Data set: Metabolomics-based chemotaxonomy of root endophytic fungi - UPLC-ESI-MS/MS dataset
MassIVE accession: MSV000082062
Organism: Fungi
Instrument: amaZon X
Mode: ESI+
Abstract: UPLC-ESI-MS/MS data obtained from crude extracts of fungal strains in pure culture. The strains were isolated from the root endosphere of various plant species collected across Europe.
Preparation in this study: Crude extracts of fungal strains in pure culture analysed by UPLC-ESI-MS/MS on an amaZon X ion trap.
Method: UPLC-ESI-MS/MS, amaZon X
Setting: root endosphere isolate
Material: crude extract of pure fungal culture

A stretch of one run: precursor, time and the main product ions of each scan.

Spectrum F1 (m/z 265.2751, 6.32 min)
strong (>30%): 203.0783 247.0744
medium (5-30%): 139.0429 248.0644 204.0533 191.0835
weak (<5%): 175.0942 177.0556

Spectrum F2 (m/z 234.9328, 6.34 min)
strong (>30%): 139.0627 217.0427 205.1133 189.1036 191.1035
medium (5-30%): 159.0963 147.1244 176.0474 175.1049 203.0919 207.1569 215.1554 167.0937 185.0865 187.0801 145.0591 161.0833 111.0310 173.1517 202.0417 117.0875 142.1042

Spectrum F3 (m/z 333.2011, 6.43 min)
strong (>30%): 305.0444 288.9464
medium (5-30%): 315.0234 306.0345 304.0148 272.9716 287.0450 289.9665 315.9807 291.0540 263.0410

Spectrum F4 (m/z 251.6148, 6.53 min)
strong (>30%): 209.0784 233.0904 205.0902 141.0671
medium (5-30%): 181.1086 219.0850 139.0709 207.1033 175.1064 191.1160 159.0948 234.0974 177.1201 111.0832 208.1164 201.1279 205.9861 210.0513 195.0321 167.0465 163.1195 173.1264

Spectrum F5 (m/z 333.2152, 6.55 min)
strong (>30%): 305.0345 289.0079 313.1845 315.0342
medium (5-30%): 305.9766 304.0663 316.0131 287.0280 291.0048 314.1205 289.9788 237.0423 273.0451 203.0225 201.0618 292.0468 295.0981
weak (<5%): 315.2402 197.1139 159.0532

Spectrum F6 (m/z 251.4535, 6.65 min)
strong (>30%): 233.0807 231.0854 209.0894 147.0946 205.0592
medium (5-30%): 139.0852 207.0909 203.1030 141.0634 175.1146 219.1224 232.0387 145.0841 181.1208 167.0999 165.0710 177.1000 191.0401 213.1045 163.0836 234.0323 206.1132

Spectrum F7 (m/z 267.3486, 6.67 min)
strong (>30%): 235.0594 233.0678 207.0785
medium (5-30%): 206.0564 205.1145 236.0985 161.0599 250.0722 203.1208 247.0412 173.0721 177.0847 139.0562 249.0660 191.0537 234.0540 208.1108 179.0833 145.0815 167.0686 175.0673
weak (<5%): 189.0799

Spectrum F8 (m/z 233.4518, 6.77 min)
strong (>30%): 205.0861 173.1002 201.0469 191.0804 145.1436
medium (5-30%): 189.0898 174.0917 187.1114 163.0558 147.1003 177.1015 159.0094 123.0581
weak (<5%): 215.0907

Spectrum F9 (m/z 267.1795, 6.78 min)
strong (>30%): 207.0691 203.0825 247.0640 249.0805
medium (5-30%): 235.1172 223.1234 233.0657 195.0077 205.0815 208.1273 204.1048 219.0618 250.1304 221.1100 173.1599 177.0871 123.1379 206.0993 139.0833
weak (<5%): 191.0576 189.0870 159.1415

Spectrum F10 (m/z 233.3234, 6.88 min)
strong (>30%): 173.1216 205.0785 201.0570 191.0947 145.1331
medium (5-30%): 174.1152 147.0529 189.0471 187.0791 163.1582 133.1294 131.1037 215.0846 203.0485
weak (<5%): 157.0755 177.1172 138.9402

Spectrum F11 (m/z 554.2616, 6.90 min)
strong (>30%): 536.1707 535.1615 507.2866 537.1759 509.3072 320.9514 508.1170 491.1467
medium (5-30%): 289.0299 518.1918 387.1361 439.0875 511.0967 519.1621 287.1601 494.1213 508.3856 305.0476 322.0190 501.1559 442.1170 538.1611

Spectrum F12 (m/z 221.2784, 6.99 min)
strong (>30%): 165.0992 183.0901 175.0934 203.0649 147.1170
medium (5-30%): 137.1062
weak (<5%): 166.1124 183.8071 184.1943

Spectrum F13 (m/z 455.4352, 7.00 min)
strong (>30%): 437.2331 438.2634 419.2004 436.1984
medium (5-30%): 439.1960 407.2335 409.2542 420.2085 421.1823 323.1308 379.1919 401.2187 426.1874 367.2212 393.1753 418.1700 311.1740 299.1390 397.1291 408.1785 425.2443 390.2450

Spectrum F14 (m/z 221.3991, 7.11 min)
strong (>30%): 165.0916 183.0294 203.0526 175.0756 147.1232
medium (5-30%): 173.1033 161.0873 137.0946 181.1510 119.0856 184.2329 190.9984 193.1723 177.0590 163.1615 159.1120 201.1605
weak (<5%): 125.0786 162.8002 183.9993

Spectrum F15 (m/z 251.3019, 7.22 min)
strong (>30%): 141.0566 177.0824 181.0924 175.0737 219.0503
medium (5-30%): 209.0741 233.0658 147.0787 191.0619 189.0855 205.1176 133.0914 231.0875 119.1023 232.1365 167.0724 173.1225 157.0184 165.0994 174.0916 175.9951
weak (<5%): 111.1244

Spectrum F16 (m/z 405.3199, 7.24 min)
strong (>30%): 387.2229 377.2359 335.1603 281.1936
medium (5-30%): 177.1809 386.2776 361.2396 319.1887 243.0848 323.1743 388.1626 283.1069 257.1230 263.0649 336.1109 363.2388 349.1695 249.0957 279.0540 241.1344 237.1096 171.1849

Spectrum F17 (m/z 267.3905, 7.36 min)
strong (>30%): 207.0769 139.0540 183.0520
medium (5-30%): 177.0681 168.0706 111.1279 136.1162 247.0710 169.0160 155.0184 151.0648 204.1159 233.0898 223.1104 123.0459 205.0293 137.0926 163.0781 197.0529 206.1407 190.0607 141.0086

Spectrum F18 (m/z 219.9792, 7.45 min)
strong (>30%): 165.0761 173.0835 182.9960 122.0639 201.0498 124.9740 191.1754 175.0689 181.0695 107.1244
medium (5-30%): 163.0732 199.9632 185.9281 177.0456 113.0446 156.9904 170.9588 158.8660 145.0531 203.1466 159.0911 142.0526

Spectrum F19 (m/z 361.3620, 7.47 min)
strong (>30%): 285.0519 317.0440
medium (5-30%): 299.0469 286.0359 259.0645 343.0825 318.0777

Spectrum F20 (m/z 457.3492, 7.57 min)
strong (>30%): 439.2090 437.2337 421.2481 438.2274 422.2622 440.2571
medium (5-30%): 409.2935 419.2211 411.1863 403.2838 275.1238 427.2067 393.2028 299.1266 245.0824 371.1247 229.0876 295.2624 269.0991 165.1358 404.2887 201.1067

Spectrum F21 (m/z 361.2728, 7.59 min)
strong (>30%): 285.0479 317.0731 341.1538
medium (5-30%): 343.1765 324.1955 342.0714 286.0713 287.1124 269.0219 334.1108 219.0921 220.9592 301.1165 161.1468 325.3523 331.0844 150.0843 251.1296 315.0761 353.1469 288.1133 250.0471

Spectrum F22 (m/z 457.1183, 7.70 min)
strong (>30%): 437.1865 439.2382 421.2440 438.2538 440.2120
medium (5-30%): 173.1180 419.2509 403.2609 409.2534 422.2525 420.2114 411.2361 315.1453 401.2121 404.2346 249.1326 237.0160 410.2857 391.1917 337.1560 213.1800 241.1591

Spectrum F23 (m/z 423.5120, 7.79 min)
strong (>30%): 405.2286 283.1501
medium (5-30%): 335.2025 406.2656 281.1496 284.1613 407.2112 151.0798 265.1401 365.2050 311.1710 404.2198 255.1744 299.2000 185.0399 309.1880 187.1182 353.1763 379.2025 325.1104
weak (<5%): 295.2284 266.1754

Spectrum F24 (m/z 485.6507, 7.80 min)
strong (>30%): 467.1945
medium (5-30%): 468.1867 469.2106 466.2515 261.1256
weak (<5%): 451.2528

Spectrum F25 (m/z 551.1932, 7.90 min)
strong (>30%): 223.0990 224.0912 267.1171 285.0999
medium (5-30%): 181.1073 251.0589 533.2404 534.1771 532.1711 207.0686 516.2664 197.0490 514.3128 531.2355 301.1060 225.1251 219.0972 168.0995 221.0545 250.0593 515.1776 268.1446

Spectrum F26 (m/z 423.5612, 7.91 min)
strong (>30%): 405.2028
medium (5-30%): 407.2835 406.2958 404.2661 387.3080 377.1945 353.1152 283.1406 395.2120 335.1146 311.2632 257.0415 243.1385 379.1259 321.1547 273.1415 327.2999 295.0974 173.0326 396.2114 339.1823 365.1840

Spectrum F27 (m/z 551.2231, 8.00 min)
strong (>30%): 223.0956 533.1653 224.0927 267.0697 251.1038 285.1022
medium (5-30%): 532.2090 181.0810 534.2267 207.1487 197.0352 268.1086 266.0938 515.2555 235.1065 195.0372 301.0704 531.2631 219.1350 194.0871 514.2434 391.1261

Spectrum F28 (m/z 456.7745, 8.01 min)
strong (>30%): 437.1896 439.2339 235.1358 438.2035 419.2570
medium (5-30%): 421.2115 440.2612 420.2168 409.2465 422.2313 367.1670 407.1971 297.1564 339.1867 403.2429 243.1313 408.2678 391.2635 425.2336 315.0845 411.1779 191.0853

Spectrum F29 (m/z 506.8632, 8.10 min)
strong (>30%): 489.2469 490.2369
medium (5-30%): 471.2311 472.2245 488.2871
weak (<5%): 273.0290 407.2824 443.2308 453.2533 285.1906

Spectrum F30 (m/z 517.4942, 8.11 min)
strong (>30%): 498.2729 489.2054 499.1810
medium (5-30%): 500.2374 490.1943 480.2409 437.2588 471.1799 472.2353 394.9996 419.2445 499.3745 297.0863 439.1841 377.1090 205.1041 454.1823 473.2306 457.1544 251.1588 497.2845 506.6778

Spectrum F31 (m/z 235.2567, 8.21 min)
strong (>30%): 191.1484 159.1161 189.1113 203.0481 175.0773 176.1180
medium (5-30%): 207.1496 147.0779 157.1162 185.1236 217.0913 131.1140 193.1040 161.1015 179.1391 151.0649
weak (<5%): 119.0910 141.0641

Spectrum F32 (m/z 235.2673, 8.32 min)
strong (>30%): 191.1089 159.1571 189.1388 203.0660 176.0924 175.1131
medium (5-30%): 217.0705 185.0862 207.1167 147.1313 157.1154 131.1282 179.1569 161.1005 193.1533 135.1341 151.1384 133.1348 119.1514
weak (<5%): 144.1206

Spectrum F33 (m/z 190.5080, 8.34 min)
strong (>30%): 163.0090
medium (5-30%): 149.0833 171.0827 147.0794

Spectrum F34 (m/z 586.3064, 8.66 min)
strong (>30%): 568.2600 567.2364 569.2625 354.0342 351.9516 291.0347 566.2911
medium (5-30%): 539.1602 495.0966 353.1642 406.1299 540.0969 523.1350 244.9919 544.1462 525.0752 288.9839 310.0400 552.2254 377.7048 542.1857 522.1096

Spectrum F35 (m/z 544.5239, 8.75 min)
strong (>30%): 527.2169 526.2329 528.2354
medium (5-30%): 508.2469 496.2663 509.2439 499.2747 497.2425 420.2468 498.2748 253.1305 510.1962 514.2875 500.2661 421.2911 422.1989 481.1945 239.1633 469.2565 319.1262 501.1947
weak (<5%): 483.3703

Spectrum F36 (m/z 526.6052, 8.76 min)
strong (>30%): 508.2233 253.1460 509.2380
medium (5-30%): 498.2051 418.1570 402.1760 255.1250 510.2892 254.1058 507.2808 420.1648 499.2534 293.2265 480.2405 419.1502 482.2292
weak (<5%): 481.2171 485.3468 235.1322

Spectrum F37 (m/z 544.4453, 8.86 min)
strong (>30%): 526.2285 527.2086
medium (5-30%): 528.2209 508.2763 524.3020 509.2000 525.2339 497.2331 500.2765 510.2086 498.2604 514.2526 496.2582 481.2434 516.2771 483.3159 420.1387 507.2977 499.2371 253.1673 254.1472 515.1984

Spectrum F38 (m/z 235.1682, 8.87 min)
strong (>30%): 159.1063 189.1249 191.0922 203.0859 175.0573 157.0800 185.1041 176.1165 131.1242
medium (5-30%): 147.1228 207.1041 151.0808 217.0946 193.1666 161.0790 144.0849 117.0694 119.1094 133.0901 139.0545 205.0240 165.0601

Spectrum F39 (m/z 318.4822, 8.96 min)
strong (>30%): 300.2789 282.2754
medium (5-30%): 301.2822 283.3276 265.2752

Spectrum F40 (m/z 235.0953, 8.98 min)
strong (>30%): 159.1104 189.1190 191.1007 203.0750 175.0775 157.0754 147.1235 185.0861
medium (5-30%): 176.0843 131.1051 217.1026 207.1384 161.0640 151.0810 193.0520 179.1281 144.1333 133.1491 165.0132 117.1002 139.0540 119.0915

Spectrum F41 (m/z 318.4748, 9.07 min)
strong (>30%): 300.2769 282.2596
medium (5-30%): 301.2677 283.2552 265.2115 264.2930
weak (<5%): 252.2730

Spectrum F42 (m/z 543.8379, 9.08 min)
strong (>30%): 526.2480 524.2068 527.2172
medium (5-30%): 525.2330 508.2003 509.2012 500.2748 499.2303 462.2701 483.1528 339.1355 528.1273 496.1654 514.1696 409.2652 482.2709 497.2713 498.2450 359.2098 481.2028 337.2275 410.2818

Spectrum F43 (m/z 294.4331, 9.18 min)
strong (>30%): 276.2456 264.2079
medium (5-30%): 277.2029 259.2015 133.0371 233.1798 109.1356 265.2756 121.0529 105.0791 217.1408 161.0584 119.1037 147.1793 151.0572 275.0956 135.1643 175.1656 156.1566
weak (<5%): 219.1432 234.2335 203.1156

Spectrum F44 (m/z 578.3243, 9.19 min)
strong (>30%): 544.1936 560.2172 253.1393 526.2493 545.2506 559.2042 527.2113
medium (5-30%): 542.1572 509.1743 525.2169 508.1346 497.1435 558.2382 269.1843 543.2339 561.1915 483.2604 500.2465 482.2127 419.1906 401.1162 481.2201

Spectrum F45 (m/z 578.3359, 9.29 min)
strong (>30%): 560.2084 542.2166 559.2433 561.2153
medium (5-30%): 499.2235 517.2700 558.2078 524.2177 543.1718 526.2247 516.2545 544.2295 500.3263 496.1382 483.1364 562.1124 481.1925 393.2408 518.3094 446.2000 438.1728 533.1334

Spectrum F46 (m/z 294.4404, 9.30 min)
strong (>30%): 275.1547 277.2872 251.1056 264.1415 276.2233 137.0657 165.1500 151.0843
medium (5-30%): 237.1673 259.2272 241.0513 133.1084 283.9661 156.1469 108.1191 229.0258 223.0732 163.9594 135.0757 234.2093 138.9904 257.2316

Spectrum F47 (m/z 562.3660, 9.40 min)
strong (>30%): 544.2102 526.2450 509.2204 527.2281 545.2161 446.1662
medium (5-30%): 510.2309 508.2509 447.1966 542.2180 481.2452 420.2050 293.2108 483.2830 546.2014 421.2314 403.2323 528.2510 491.2348 460.1858 543.2628 347.2747

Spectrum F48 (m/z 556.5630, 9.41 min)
strong (>30%): 538.1609 539.2105 271.0602 540.1939 536.9780 494.1922 512.1725
medium (5-30%): 528.1688 496.2254 492.0937 491.0151 500.1928 511.2591 537.2863 499.1331 520.2112 522.2084 243.0903 541.0564 510.0605 515.0916 451.1387

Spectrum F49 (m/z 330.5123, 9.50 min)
strong (>30%): 312.2586 294.3245
medium (5-30%): 313.2456 295.2357 256.2065

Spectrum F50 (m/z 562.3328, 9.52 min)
strong (>30%): 544.2153 545.1978 526.2358 542.2090 543.2089
medium (5-30%): 527.2689 546.1995 509.2437 515.2306 525.2377 508.2263 524.1862 516.2785 295.1874 293.2017 438.1607 323.2479 528.2712 481.2281 518.3474 501.2222 510.1795

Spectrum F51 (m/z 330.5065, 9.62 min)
strong (>30%): 312.2667 294.2475 313.1381
medium (5-30%): 311.1993 293.1096 295.2927 256.2088 207.0443 267.0865 270.2026 219.1898 303.1638 281.3170 310.1241 251.0297 201.0531 147.1676 269.2093 302.2405 275.1154 282.2718 211.9905

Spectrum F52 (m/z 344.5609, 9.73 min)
strong (>30%): 300.2576 326.2852 282.2888
medium (5-30%): 301.3442 308.2036 161.1782 283.2424 327.2925

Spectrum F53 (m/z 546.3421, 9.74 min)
strong (>30%): 529.2290 511.2049 512.2170 528.2502 483.3601 530.2454
medium (5-30%): 510.3436 527.2524 499.1927 493.2056 443.1931 484.2856 378.1794 429.1559 513.2864 293.1942 313.2722 405.1654 500.2170 440.1591 509.2840 225.1226

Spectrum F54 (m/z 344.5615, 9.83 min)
strong (>30%): 300.2754 282.3061 326.2512
medium (5-30%): 308.3596 301.3105 283.2768

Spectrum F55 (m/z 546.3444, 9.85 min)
strong (>30%): 526.2561 529.2073 528.2310 527.2266
medium (5-30%): 511.1904 514.2017 530.2108 422.2133 508.2904 483.2404 509.2734 510.2895 512.2240 293.1727 498.2894 515.1654 420.2578 423.2360 490.2681
weak (<5%): 321.2281 279.1958 405.2011

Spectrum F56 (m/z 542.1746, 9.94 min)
strong (>30%): 524.2349 525.2595
medium (5-30%): 462.1806 448.1460 507.1815 391.2537 526.3132 496.1949 373.1402 293.2429 506.3067 321.2262 400.1840 374.1994 303.2031 523.1756 319.2451 418.1486 436.2451 392.2681 254.1145 343.1182

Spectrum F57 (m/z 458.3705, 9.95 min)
strong (>30%): 439.2547 421.2303 440.2434 441.2135 203.1567
medium (5-30%): 202.1212 403.2611 423.2745 333.1819 438.3063 422.2807 315.1986 385.1999 426.3152 331.0979 387.1246 161.1137 427.3497 357.3160 287.1358 369.1744 411.2607

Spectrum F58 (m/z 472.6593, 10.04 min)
strong (>30%): 216.1511 454.3714
medium (5-30%): 198.1371 455.3667 217.1369 300.2701 436.3879 282.3152

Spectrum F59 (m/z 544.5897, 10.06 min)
strong (>30%): 526.1937 527.1917
medium (5-30%): 529.2009 511.1862 514.2195 462.2050 508.2135 528.1273 516.2482 498.3016 496.2461 445.1705 463.2079 509.2032 483.3304 525.3886
weak (<5%): 480.2059 515.2020 255.1516 499.2422 510.2686 293.2075

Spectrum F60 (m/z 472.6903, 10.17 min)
strong (>30%): 216.1550 454.3540
medium (5-30%): 198.1136 455.3280 217.1823 453.1664 456.3165 436.3052
weak (<5%): 435.3785 438.2970 282.1971

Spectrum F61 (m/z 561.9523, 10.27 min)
strong (>30%): 545.1927 509.2320 544.2290 526.2633 527.2192
medium (5-30%): 510.2106 546.1732 542.1919 481.2246 514.2429 497.2600 528.2023 543.2617 482.2544 499.2731 439.1456 347.2199 498.2772 421.2221 403.1971 483.2536 508.2775

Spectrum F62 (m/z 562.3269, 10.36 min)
strong (>30%): 545.1984 544.2721 526.2437 509.2343 527.1749
medium (5-30%): 546.1935 510.2093 481.2393 543.2319 515.2300 439.1709 528.2568 482.2281 514.2361 295.1834 517.2778 542.2292 497.2095 483.2889 347.2353 438.2075 508.1844

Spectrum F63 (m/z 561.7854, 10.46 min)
strong (>30%): 542.2358 543.2263 281.2220
medium (5-30%): 544.2063 524.1880 526.2361 545.2153 452.2124 323.2079 525.2185 282.1899 509.1906 295.2052 434.2030 426.0516 408.1516 344.1414 515.2675 527.2397 422.1542
weak (<5%): 506.2345 453.1898
